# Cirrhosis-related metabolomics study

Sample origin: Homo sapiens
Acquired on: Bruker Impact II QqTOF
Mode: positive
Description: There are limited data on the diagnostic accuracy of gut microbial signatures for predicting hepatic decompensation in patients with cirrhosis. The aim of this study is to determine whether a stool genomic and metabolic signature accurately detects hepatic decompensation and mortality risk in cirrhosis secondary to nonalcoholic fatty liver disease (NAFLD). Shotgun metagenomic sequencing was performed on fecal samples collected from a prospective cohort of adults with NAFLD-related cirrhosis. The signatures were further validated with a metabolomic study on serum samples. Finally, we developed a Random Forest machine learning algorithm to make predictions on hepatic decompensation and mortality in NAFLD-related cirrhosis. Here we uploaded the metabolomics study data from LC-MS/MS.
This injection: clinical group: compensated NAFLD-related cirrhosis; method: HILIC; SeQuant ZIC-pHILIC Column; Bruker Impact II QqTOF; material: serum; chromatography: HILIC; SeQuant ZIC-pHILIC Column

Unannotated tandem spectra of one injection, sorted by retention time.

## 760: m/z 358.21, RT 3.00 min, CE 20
79.06 ... 19
87.05 ... 23
89.06 ... 83
95.09 ... 17
103.04 ... 100
133.09 ... 37
137.10 ... 18
155.11 ... 27
341.19 ... 84

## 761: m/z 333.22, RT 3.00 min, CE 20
71.09 ... 26
87.05 ... 42
91.06 ... 36
99.08 ... 26
105.07 ... 24
115.04 ... 23
121.07 ... 34
203.15 ... 78
219.11 ... 30
241.10 ... 62
255.12 ... 74
283.12 ... 68
301.13 ... 100
315.20 ... 41
333.21 ... 38

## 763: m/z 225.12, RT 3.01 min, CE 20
83.09 ... 28
95.09 ... 46
114.10 ... 100

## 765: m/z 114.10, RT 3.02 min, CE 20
69.07 ... 11
79.06 ... 9
96.08 ... 8
97.07 ... 4
114.07 ... 5
114.10 ... 100

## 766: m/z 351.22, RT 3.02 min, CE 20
67.06 ... 12
69.07 ... 22
71.09 ... 75
79.06 ... 20
81.04 ... 14
81.07 ... 47
83.05 ... 12
87.05 ... 57
91.06 ... 13
93.07 ... 18
95.05 ... 14
95.09 ... 26
99.09 ... 87
101.06 ... 12
105.07 ... 27
107.05 ... 81
109.07 ... 75
111.05 ... 16
115.04 ... 46
117.07 ... 18
121.07 ... 73
125.06 ... 16
133.07 ... 12
137.07 ... 12
149.06 ... 30
151.12 ... 73
159.09 ... 16
167.08 ... 34
177.10 ... 14
187.08 ... 14
201.12 ... 15
203.15 ... 38
219.11 ... 12
315.20 ... 18
333.21 ... 44
351.22 ... 100

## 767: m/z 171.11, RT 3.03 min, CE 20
79.06 ... 75
107.09 ... 51
114.10 ... 100
153.10 ... 61

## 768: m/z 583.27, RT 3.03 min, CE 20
295.12 ... 12
297.13 ... 9
581.25 ... 21
583.26 ... 100

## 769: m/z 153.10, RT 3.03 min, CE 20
109.08 ... 100
128.07 ... 91

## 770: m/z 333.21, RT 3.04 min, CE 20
71.09 ... 35
87.05 ... 38
91.06 ... 21
99.08 ... 25
115.04 ... 21
121.07 ... 22
159.09 ... 24
203.15 ... 69
219.11 ... 27
241.10 ... 46
255.12 ... 65
283.11 ... 51
284.12 ... 23
301.13 ... 100
315.20 ... 24
333.21 ... 37

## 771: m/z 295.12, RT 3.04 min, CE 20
103.04 ... 37
134.10 ... 83
192.11 ... 34
295.12 ... 100

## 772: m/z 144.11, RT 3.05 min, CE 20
126.10 ... 100

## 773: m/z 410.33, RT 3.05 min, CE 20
141.06 ... 17
155.01 ... 10
357.29 ... 100
358.29 ... 25
359.23 ... 13

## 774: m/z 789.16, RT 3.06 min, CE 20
87.08 ... 22
89.06 ... 100
101.06 ... 18
101.10 ... 18
103.08 ... 50
117.10 ... 16
133.09 ... 64
147.11 ... 43
159.14 ... 16
177.12 ... 31
191.13 ... 24
788.81 ... 17

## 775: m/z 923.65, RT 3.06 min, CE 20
89.06 ... 100
133.09 ... 88

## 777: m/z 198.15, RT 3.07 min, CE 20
69.07 ... 100
70.07 ... 79
90.07 ... 78

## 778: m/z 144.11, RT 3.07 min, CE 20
69.04 ... 57
126.10 ... 100

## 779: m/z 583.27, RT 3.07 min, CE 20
89.06 ... 7
133.09 ... 6
295.11 ... 13
297.13 ... 11
581.25 ... 19
583.26 ... 100

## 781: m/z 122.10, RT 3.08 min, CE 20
122.10 ... 100

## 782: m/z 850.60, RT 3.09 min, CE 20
89.06 ... 40
101.10 ... 16
103.08 ... 35
133.09 ... 38
147.11 ... 26
177.12 ... 19
459.26 ... 19
575.51 ... 100
576.51 ... 53
577.53 ... 43
835.55 ... 22

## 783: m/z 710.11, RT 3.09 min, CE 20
89.06 ... 100
101.06 ... 26
101.10 ... 22
103.08 ... 68
133.09 ... 88
147.11 ... 33
161.12 ... 19
177.12 ... 37
191.13 ... 31
205.15 ... 22
301.13 ... 17

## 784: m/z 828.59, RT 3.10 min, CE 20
87.08 ... 32
89.06 ... 100
101.10 ... 27
103.08 ... 58
133.09 ... 88
147.11 ... 30
177.12 ... 36
191.13 ... 46
263.24 ... 30
337.28 ... 33
417.25 ... 59
418.25 ... 27
419.26 ... 36
435.26 ... 32
828.59 ... 41

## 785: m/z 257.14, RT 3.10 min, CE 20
89.06 ... 100
133.09 ... 41
239.15 ... 46

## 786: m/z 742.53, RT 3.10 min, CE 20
73.03 ... 19
87.05 ... 16
87.08 ... 23
89.06 ... 100
101.06 ... 20
103.08 ... 45
117.10 ... 21
133.09 ... 77
145.13 ... 18
147.11 ... 30
161.12 ... 20
177.12 ... 23
191.13 ... 27
205.15 ... 18
335.23 ... 17

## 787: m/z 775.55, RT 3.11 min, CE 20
87.08 ... 33
89.06 ... 100
101.06 ... 27
101.10 ... 23
103.08 ... 46
115.12 ... 19
117.10 ... 22
133.09 ... 96
147.11 ... 43
177.12 ... 35
191.13 ... 31
205.15 ... 19

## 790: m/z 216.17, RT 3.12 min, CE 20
69.07 ... 85
81.07 ... 36
93.07 ... 40
135.12 ... 51
198.15 ... 100

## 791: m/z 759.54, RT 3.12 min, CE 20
87.05 ... 17
87.08 ... 17
89.06 ... 100
101.06 ... 17
101.10 ... 14
103.08 ... 37
117.10 ... 17
131.11 ... 17
133.09 ... 81
145.13 ... 21
147.11 ... 36
159.14 ... 18
177.12 ... 16
191.13 ... 26
301.13 ... 20
759.54 ... 15

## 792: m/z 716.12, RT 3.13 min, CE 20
87.05 ... 20
87.08 ... 24
89.06 ... 100
101.10 ... 15
103.08 ... 56
115.12 ... 20
117.10 ... 17
133.09 ... 71
147.11 ... 51
177.12 ... 36
191.13 ... 31
205.15 ... 18

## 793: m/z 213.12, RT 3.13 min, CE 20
69.07 ... 8
89.06 ... 100
95.09 ... 7
97.07 ... 9
107.07 ... 11
133.09 ... 38
151.10 ... 7
195.13 ... 33
198.15 ... 16

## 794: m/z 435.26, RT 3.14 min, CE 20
119.09 ... 12
125.10 ... 12
171.11 ... 17
213.12 ... 16
229.15 ... 100
230.15 ... 11
257.18 ... 49
337.28 ... 13
383.21 ... 29
399.24 ... 55
400.25 ... 12
401.22 ... 57
417.25 ... 16

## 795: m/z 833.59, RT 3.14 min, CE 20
87.05 ... 31
89.06 ... 100
103.08 ... 57
133.09 ... 83
147.11 ... 58
177.12 ... 27
191.13 ... 26
575.51 ... 43

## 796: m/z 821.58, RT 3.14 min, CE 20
87.08 ... 30
89.06 ... 99
101.06 ... 34
101.10 ... 34
103.08 ... 64
117.09 ... 32
133.09 ... 100
147.11 ... 71
191.13 ... 31
821.33 ... 28

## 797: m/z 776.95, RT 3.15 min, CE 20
87.05 ... 17
87.08 ... 17
89.06 ... 100
101.06 ... 28
101.10 ... 18
103.08 ... 70
129.10 ... 20
131.11 ... 22
133.09 ... 47
145.13 ... 19
147.11 ... 50
159.14 ... 18
177.12 ... 35
191.13 ... 33
351.22 ... 16

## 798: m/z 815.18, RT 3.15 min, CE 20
87.08 ... 25
89.06 ... 100
103.08 ... 47
115.12 ... 24
117.10 ... 27
131.11 ... 24
133.09 ... 67
147.11 ... 49
159.14 ... 33
191.13 ... 39
205.15 ... 25

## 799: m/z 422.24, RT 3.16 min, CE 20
85.03 ... 11
125.10 ... 15
153.10 ... 18
171.11 ... 23
171.14 ... 24
189.12 ... 14
199.10 ... 12
215.13 ... 13
257.18 ... 93
258.19 ... 19
369.20 ... 42
385.23 ... 34
387.21 ... 100
388.21 ... 25

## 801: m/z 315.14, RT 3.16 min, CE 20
67.06 ... 11
71.09 ... 18
81.07 ... 11
87.05 ... 38
89.06 ... 14
91.06 ... 33
103.04 ... 15
105.07 ... 12
107.05 ... 40
115.04 ... 11
117.07 ... 15
121.07 ... 17
129.07 ... 43
143.09 ... 18
145.07 ... 10
167.08 ... 11
185.10 ... 13
199.12 ... 11
297.19 ... 10
315.14 ... 26
315.20 ... 100

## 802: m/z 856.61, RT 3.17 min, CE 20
89.06 ... 58
103.08 ... 39
129.10 ... 21
133.09 ... 34
147.11 ... 23
161.12 ... 20
177.12 ... 28
191.13 ... 28
205.15 ... 20
576.52 ... 42
577.53 ... 100
578.53 ... 36

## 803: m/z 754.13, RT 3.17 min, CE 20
87.08 ... 20
89.06 ... 100
101.06 ... 21
101.10 ... 18
103.08 ... 44
129.10 ... 17
133.09 ... 78
145.13 ... 21
147.11 ... 39
159.14 ... 18
177.12 ... 36
191.14 ... 38

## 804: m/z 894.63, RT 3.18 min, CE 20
89.06 ... 97
103.08 ... 75
133.09 ... 79
147.11 ... 100

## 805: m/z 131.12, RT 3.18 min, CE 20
86.10 ... 100

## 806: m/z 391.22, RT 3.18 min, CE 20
69.07 ... 14
93.07 ... 18
95.09 ... 17
155.02 ... 17
229.15 ... 43
257.18 ... 32
336.23 ... 16
337.24 ... 14
376.27 ... 100
377.27 ... 21
391.22 ... 13
